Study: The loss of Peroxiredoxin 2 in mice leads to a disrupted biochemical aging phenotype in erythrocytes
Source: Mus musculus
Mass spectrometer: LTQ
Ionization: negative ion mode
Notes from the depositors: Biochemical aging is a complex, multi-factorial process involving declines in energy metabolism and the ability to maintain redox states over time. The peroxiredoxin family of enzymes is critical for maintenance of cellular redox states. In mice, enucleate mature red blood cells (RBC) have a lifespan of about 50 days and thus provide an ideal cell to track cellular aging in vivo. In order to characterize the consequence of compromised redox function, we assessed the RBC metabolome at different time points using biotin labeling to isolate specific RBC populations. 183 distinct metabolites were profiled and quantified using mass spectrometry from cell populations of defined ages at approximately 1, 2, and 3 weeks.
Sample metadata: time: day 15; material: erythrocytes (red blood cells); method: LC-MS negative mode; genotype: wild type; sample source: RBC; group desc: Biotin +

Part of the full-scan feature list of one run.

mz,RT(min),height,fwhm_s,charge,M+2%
430.2,6.41,1.6e3,6,-,-
388.7,6.41,1.4e3,5,-,-
641.8,6.41,1.3e3,1,-,-
816.2,6.41,1.1e3,4,-,-
488.6,6.41,9.9e2,6,-,-
512.2,6.41,9.4e2,3,-,-
501.4,6.41,2.3e3,6,-,-
409.1,6.41,2.3e3,3,-,-
500.8,6.41,1.5e3,2,-,-
381.2,6.41,1.4e3,2,-,-
504.5,6.41,1.4e3,7,-,-
419.5,6.41,1.3e3,2,-,-
606.8,6.41,1.2e3,5,-,-
550.4,6.41,9.7e2,4,-,-
394.7,6.41,9.4e2,4,-,-
566.1,6.41,9.3e2,3,-,-
315.5,6.42,4.5e3,9,-,-
378.6,6.42,4.1e3,3,-,-
244.3,6.42,3.5e3,13,-,-
338.2,6.42,2.6e3,4,-,-
445.9,6.42,1.2e3,3,-,-
431.1,6.42,1.2e3,6,-,-
438.8,6.42,1.1e3,4,-,-
520.3,6.42,1.0e3,4,-,-
607.5,6.42,9.4e2,6,-,-
338.7,6.43,2.2e3,7,-,-
292.6,6.43,1.9e3,4,-,-
427.3,6.43,1.7e3,4,-,-
443.0,6.43,1.5e3,3,-,-
610.6,6.43,1.5e3,3,-,-
387.4,6.43,1.1e3,5,-,-
492.3,6.43,1.1e3,4,-,-
556.6,6.43,9.3e2,6,-,-
240.1,6.44,1.7e3,5,-,-
291.1,6.44,1.6e3,4,-,-
382.1,6.44,1.5e3,1,-,-
518.8,6.44,1.4e3,6,-,-
306.3,6.44,1.2e3,2,-,-
280.2,6.44,1.1e3,5,-,-
454.6,6.44,1.1e3,7,-,-
